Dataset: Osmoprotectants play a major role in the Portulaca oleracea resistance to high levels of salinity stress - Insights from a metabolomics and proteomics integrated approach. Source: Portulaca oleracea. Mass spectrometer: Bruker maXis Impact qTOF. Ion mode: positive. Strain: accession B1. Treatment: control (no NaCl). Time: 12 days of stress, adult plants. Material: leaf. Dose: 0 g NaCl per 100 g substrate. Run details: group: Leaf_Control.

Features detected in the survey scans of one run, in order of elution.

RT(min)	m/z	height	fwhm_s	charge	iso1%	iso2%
17.57	305.9	2.4e3	11	-	-	-
17.57	183.0	2.6e3	4	-	-	-
17.57	103.1	1.4e3	3	-	-	-
17.58	200.0	1.5e3	4	-	-	-
17.58	426.8	2.7e3	14	-	-	-
17.58	246.9	1.7e3	12	-	-	-
17.59	176.0	2.2e3	37	-	-	-
17.59	237.0	1.4e3	7	-	-	-
17.59	295.9	2.5e3	18	-	-	-
17.61	149.0	1.7e3	19	-	-	-
17.66	194.1	1.9e3	10	-	-	-
17.66	161.0	1.5e3	5	-	-	-
17.67	183.0	2.2e3	15	-	-	-
17.67	100.9	1.7e3	10	-	-	-
17.68	103.1	1.4e3	6	-	-	-
17.68	119.0	1.3e3	2	-	-	-
17.69	144.0	1.6e3	2	-	-	-
17.71	98.0	2.5e3	5	-	-	-
17.71	287.9	1.0e3	3	-	-	-
17.73	184.0	1.2e3	3	-	-	-
17.74	94.0	1.7e3	5	-	-	-
17.76	98.0	2.0e3	4	-	-	-
17.76	86.5	1.4e3	4	-	-	-
17.78	103.1	1.5e3	4	-	-	-
17.81	179.0	1.4e3	2	-	-	-
17.82	98.0	1.7e3	14	-	-	-
17.83	202.0	1.2e3	3	-	-	-
17.85	119.1	1.5e3	3	-	-	-
17.91	179.0	1.5e3	2	-	-	-
17.96	149.0	1.8e3	5	-	-	-
18.00	149.0	1.4e3	1	-	-	-
18.02	119.1	1.6e3	8	-	-	-
18.07	149.0	2.2e3	4	-	-	-
18.08	105.0	1.9e3	5	-	-	-
18.09	146.0	1.8e3	5	-	-	-
18.11	99.5	1.7e3	2	-	-	-
18.12	104.5	1.2e3	4	-	-	-
18.13	149.0	2.0e3	4	-	-	-
18.13	187.0	2.0e3	3	-	-	-
18.15	119.1	1.9e3	7	-	-	-
18.15	204.0	1.2e3	4	-	-	-
18.17	96.5	1.3e3	3	-	-	-
18.19	105.0	2.1e3	15	-	-	-
18.23	149.0	2.2e3	24	-	-	-
18.23	187.0	1.5e3	5	-	-	-
18.23	119.1	1.3e3	3	-	-	-
18.25	178.0	1.4e3	14	-	-	-
18.32	95.5	1.5e3	3	-	-	-
18.34	131.0	1.7e3	2	-	-	-
18.34	119.1	1.7e3	7	-	-	-
18.37	196.0	1.1e3	2	-	-	-
18.38	96.5	1.8e3	14	-	-	-
18.39	108.5	2.1e3	9	-	-	-
18.40	131.0	1.7e3	8	-	-	-
18.43	135.9	1.8e3	12	-	-	-
18.43	187.0	1.1e3	3	-	-	-
18.46	108.5	1.3e3	4	-	-	-
18.47	119.1	1.2e3	3	-	-	-
18.49	105.0	2.0e3	37	-	-	-
18.56	178.0	1.7e3	3	-	-	-
18.64	119.1	1.5e3	10	-	-	-
18.66	135.9	1.2e3	1	-	-	-
18.71	96.5	1.8e3	4	-	-	-
18.73	114.0	1.8e3	18	-	-	-
18.74	102.1	1.8e3	22	-	-	-
18.78	132.0	2.0e3	6	-	-	-
18.80	119.1	1.2e3	3	-	-	-
18.84	107.0	1.2e3	3	-	-	-
18.90	96.5	1.8e3	9	-	-	-
18.96	132.0	1.2e3	3	-	-	-
19.00	135.9	1.7e3	2	-	-	-
19.04	96.5	1.5e3	6	-	-	-
19.04	114.0	1.3e3	6	-	-	-
19.06	102.1	1.5e3	6	-	-	-
19.08	285.3	1.4e3	3	-	-	-
19.08	97.0	1.4e3	8	-	-	-
19.08	149.0	2.3e3	93	-	-	-
19.13	205.0	1.5e3	15	-	-	-
19.14	102.1	1.2e3	2	-	-	-
19.15	96.5	1.8e3	3	-	-	-
19.18	238.0	2.1e3	41	-	-	-
19.22	201.0	1.5e3	4	-	-	-
19.31	114.0	1.3e3	2	-	-	-
19.31	102.1	1.3e3	3	-	-	-
19.36	96.5	2.0e3	16	-	-	-
19.43	105.0	2.2e3	25	-	-	-
19.43	205.0	1.6e3	10	-	-	-
19.53	119.1	1.5e3	9	-	-	-
19.54	205.0	1.2e3	2	-	-	-
19.65	102.1	1.7e3	3	-	-	-
19.67	175.0	1.1e3	1	-	-	-
19.77	285.3	1.3e3	3	-	-	-
19.84	119.1	1.7e3	14	-	-	-
19.89	96.5	2.1e3	23	-	-	-
19.97	102.1	1.3e3	4	-	-	-
19.98	205.0	1.3e3	6	-	-	-
19.99	238.0	1.9e3	10	-	-	-
20.04	119.1	1.7e3	4	-	-	-
20.05	87.0	1.8e3	3	-	-	-
